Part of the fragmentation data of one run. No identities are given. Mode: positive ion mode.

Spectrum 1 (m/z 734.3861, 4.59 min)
      m/z intensità
-------------------
 166.0858         5
 180.1017        49
 181.1027        10
 295.1432         6
 301.1556         8
 302.1565         6
 303.1696       100
 304.1726        10
 306.1809         7
 307.1276        43
 308.1316         6
 329.1526         7
 429.2481         6
 432.2125         8
 514.1892         7
 514.5532         6
 520.1733         5
 585.2591         6
 656.0459         5

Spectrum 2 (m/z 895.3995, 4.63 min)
      m/z intensità
-------------------
 180.1005        56
 181.1021         5
 301.1524        17
 303.1712       100
 304.1749        15
 464.2310         7
 468.1404        14
 469.1453         9
 549.2281         6
 568.1553         5
 591.3128         8
 593.2247        29
 593.3238         6
 594.1530         4
 594.2186        12
 622.3810         5
 663.6597         4
 714.3107         8
 768.2531         4

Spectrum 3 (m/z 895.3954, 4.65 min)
      m/z intensità
-------------------
 180.1005        39
 244.1328         6
 289.1575         8
 301.1602        10
 303.1689       100
 304.1705        14
 305.1687         6
 317.1223         6
 468.1455        17
 489.2716         6
 490.3592         8
 512.2262         6
 532.7993         6
 549.2404         6
 590.2492         6
 591.3099         9
 593.2232        41
 594.2266         8
 740.3221         9
 768.2755         7
 892.3578        10

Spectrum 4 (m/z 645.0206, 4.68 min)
      m/z intensità
-------------------
 180.1004        68
 291.1694        38
 295.0578       100
 301.7179        46
 303.1683        99
 304.1710        38
 356.1271        39
 434.2537        45
 466.2271        48
 490.1974        39
 492.9073        48
 493.1137        39
 517.2330        38
 521.2446        38
 522.2142        52
 524.2297        40
 577.1669        37
 601.7590        37
 615.2883        73
 616.2757        41
 624.8259        55
 643.2795        68

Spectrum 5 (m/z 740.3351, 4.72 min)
      m/z intensità
-------------------
 148.0730         4
 271.1420         3
 273.1584        11
 291.1701         3
 327.0981         6
 390.1761         2
 450.1647        22
 451.1658         7
 452.1808        14
 453.1840         3
 464.2225         4
 499.2424         4
 543.2251        18
 544.2284         7
 545.2335         3
 615.2429         8
 616.2506        12
 617.2557         3
 622.0342         3
 722.3109         5
 723.3309         6
 740.3301       100

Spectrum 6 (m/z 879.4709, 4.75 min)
      m/z intensità
-------------------
 184.0963         5
 245.1155         5
 301.1560         6
 303.1653         8
 465.1774         5
 466.2061        15
 493.1388         6
 588.2595         5
 589.3008         6
 591.3210         6
 627.1838         5
 631.3115        13
 632.3267         9
 700.2128         5
 754.3788         6
 879.4658       100

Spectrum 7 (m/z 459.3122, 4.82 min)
      m/z intensità
-------------------
 107.0835         6
 126.0892         5
 130.0623        11
 145.1019         6
 148.0748         6
 149.0964         5
 301.1566         6
 335.0722         5
 336.1165         6
 359.1218         5
 441.2274         5
 459.3067       100

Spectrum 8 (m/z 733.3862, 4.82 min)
      m/z intensità
-------------------
 166.0844         6
 180.0985         9
 291.1634         6
 300.1222       100
 301.1282        33
 302.1314        11
 302.1577        10
 303.1759         9
 318.1362        33
 319.1385         7
 325.1465        14
 355.2553         6
 425.2074        11
 443.2167        13
 445.2415         6
 465.2025        45
 466.1988        14
 590.2841        95
 591.2945        46
 592.2920        19
 622.0288         6
 717.3817         6

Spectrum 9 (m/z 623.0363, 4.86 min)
      m/z intensità
-------------------
 331.9528         5
 351.9592         4
 373.9615         4
 393.9673        15
 413.9757        11
 415.9722        10
 455.9871        13
 457.9825         6
 475.9913        16
 477.9876        24
 540.0052        81
 541.0081        12
 558.0169        25
 559.0194         4
 623.0322       100

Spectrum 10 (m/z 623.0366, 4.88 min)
      m/z intensità
-------------------
  89.0592        11
 133.0845        12
 289.9424         5
 292.9227         4
 331.9542         7
 351.9600         5
 353.9560         6
 393.9729        19
 395.9677         4
 413.9746         9
 415.9709         9
 455.9865        17
 457.9880         4
 475.9951        19
 477.9883        37
 478.9881         5
 540.0067        89
 541.0063        10
 558.0145        25
 623.0316       100

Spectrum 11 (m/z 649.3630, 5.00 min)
      m/z intensità
-------------------
  73.0664         4
  89.0574         9
 124.0821         5
 133.0839        10
 144.0741         5
 166.0876         5
 180.1041         4
 232.1232         4
 234.1127        38
 235.1184         9
 254.1429         4
 291.1657         6
 341.1813         8
 359.1957       100
 360.1985        27
 381.1825         4
 399.1995         4
 506.2615         4
 507.2720         5
 591.3043         4
 646.3560         3
 647.3330         6

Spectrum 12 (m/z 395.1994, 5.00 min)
      m/z intensità
-------------------
 107.0470       100
 122.1060        27
 131.0876        27
 157.1019        29
 229.1308        83
 265.1933        26
 289.1494        32
 393.2026        27

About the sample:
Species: Homo sapiens
Instrument: maXis
Preparation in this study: Fecal extracts analysed by C18 reversed-phase UHPLC coupled to a high-resolution Q-Exactive mass spectrometer.
Study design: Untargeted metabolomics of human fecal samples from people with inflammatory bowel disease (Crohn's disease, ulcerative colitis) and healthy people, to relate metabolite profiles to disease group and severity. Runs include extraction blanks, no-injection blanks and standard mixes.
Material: feces
Clinical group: ulcerative colitis
Project: IBD Severity Part 2 Human Samples
